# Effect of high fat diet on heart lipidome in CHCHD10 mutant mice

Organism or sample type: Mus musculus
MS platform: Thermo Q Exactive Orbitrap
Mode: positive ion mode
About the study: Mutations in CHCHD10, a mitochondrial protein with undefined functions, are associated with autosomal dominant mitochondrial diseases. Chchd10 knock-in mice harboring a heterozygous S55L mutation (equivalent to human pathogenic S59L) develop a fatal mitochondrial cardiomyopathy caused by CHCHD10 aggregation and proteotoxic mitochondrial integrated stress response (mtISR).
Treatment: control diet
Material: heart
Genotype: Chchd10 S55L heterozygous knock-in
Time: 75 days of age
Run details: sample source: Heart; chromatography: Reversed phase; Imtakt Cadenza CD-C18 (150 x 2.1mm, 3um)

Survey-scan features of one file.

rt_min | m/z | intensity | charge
24.28 | 927.8177 | 5.1e7 | -
24.34 | 926.8143 | 7.7e7 | -
24.36 | 952.8298 | 3.9e7 | 1
24.36 | 862.7842 | 1.6e7 | 1
24.36 | 836.7683 | 1.1e7 | 1
24.36 | 978.8450 | 1.0e7 | 1
24.38 | 888.7996 | 1.8e7 | 1
24.40 | 810.7529 | 9.6e6 | 1
24.40 | 914.8149 | 9.1e6 | 1
24.50 | 902.8148 | 6.0e8 | 1
24.50 | 881.7544 | 1.8e7 | 1
24.50 | 907.7695 | 1.6e7 | 1
24.50 | 972.8929 | 9.7e6 | 1
24.50 | 934.8204 | 6.4e6 | 1
24.52 | 603.5337 | 1.1e7 | 1
24.54 | 876.7997 | 6.5e8 | 1
24.54 | 960.8923 | 1.7e7 | 1
24.54 | 577.5180 | 1.4e7 | 1
24.54 | 986.9087 | 1.3e7 | 1
24.54 | 946.8772 | 1.2e7 | 1
24.56 | 850.7842 | 2.7e8 | 1
24.56 | 928.8298 | 9.0e7 | 1
24.56 | 908.8048 | 1.6e7 | 1
24.56 | 934.8763 | 7.8e6 | 1
24.56 | 920.8605 | 5.4e6 | 1
24.56 | 918.8440 | 5.2e6 | 1
24.58 | 824.7686 | 5.0e7 | 1
24.58 | 882.7902 | 7.8e6 | 1
24.58 | 855.7391 | 7.2e6 | 1
24.60 | 714.6169 | 1.2e7 | 1
24.66 | 910.8200 | 1.7e7 | 1
24.68 | 954.8456 | 2.2e7 | 1
24.68 | 980.8605 | 7.0e6 | 1
24.70 | 890.8152 | 1.7e7 | 1
24.70 | 916.8303 | 1.3e7 | 1
24.70 | 884.8045 | 9.9e6 | 1
24.70 | 858.7893 | 6.9e6 | 1
24.72 | 864.7998 | 1.0e7 | 1
24.72 | 838.7840 | 5.3e6 | 1
24.78 | 886.8202 | 9.6e6 | 1
24.80 | 860.8050 | 1.9e7 | 1
24.82 | 369.3509 | 2.1e7 | 1
24.82 | 690.6171 | 1.6e7 | 1
24.82 | 834.7892 | 1.1e7 | 1
24.84 | 930.8458 | 8.9e7 | 1
24.84 | 956.8609 | 1.5e7 | 1
24.86 | 904.8307 | 1.8e8 | 1
24.86 | 909.7848 | 1.1e7 | 1
24.90 | 878.8153 | 1.2e8 | 1
24.90 | 786.5990 | 6.8e6 | 1
24.90 | 936.8366 | 5.8e6 | 1
24.92 | 852.7997 | 2.5e7 | 1
24.92 | 883.7706 | 6.6e6 | 1
24.94 | 912.8352 | 1.1e7 | 1
25.00 | 938.8512 | 5.6e6 | 1
25.04 | 666.6174 | 7.3e6 | 1
25.04 | 918.8459 | 5.8e6 | 1
25.14 | 862.8208 | 3.6e7 | 1
25.14 | 888.8363 | 1.1e7 | 1
25.14 | 867.7765 | 5.1e6 | 1
25.16 | 836.8053 | 2.5e7 | 1
25.16 | 563.5391 | 1.0e7 | 1
25.18 | 958.8776 | 1.5e7 | 1
25.20 | 932.8621 | 3.2e7 | 1
25.22 | 906.8466 | 2.9e7 | 1
25.26 | 880.8313 | 7.0e6 | 1
25.38 | 369.3513 | 1.9e7 | 1
25.45 | 890.8527 | 5.7e6 | 1
25.47 | 864.8370 | 7.3e6 | 1
25.49 | 960.8940 | 5.2e6 | 1
25.63 | 1195.1246 | 1.3e7 | 1
27.33 | 786.6004 | 1.0e7 | 1
27.33 | 788.6141 | 6.0e6 | 1
27.51 | 788.6135 | 1.4e7 | 1
27.53 | 786.5992 | 2.8e7 | 1
27.53 | 810.5989 | 1.2e7 | 1
27.53 | 760.5831 | 9.2e6 | 1
27.55 | 758.5682 | 2.4e7 | 1
27.55 | 784.5833 | 1.2e7 | 1
27.55 | 782.5680 | 1.1e7 | 1
27.68 | 806.5688 | 7.0e6 | 1
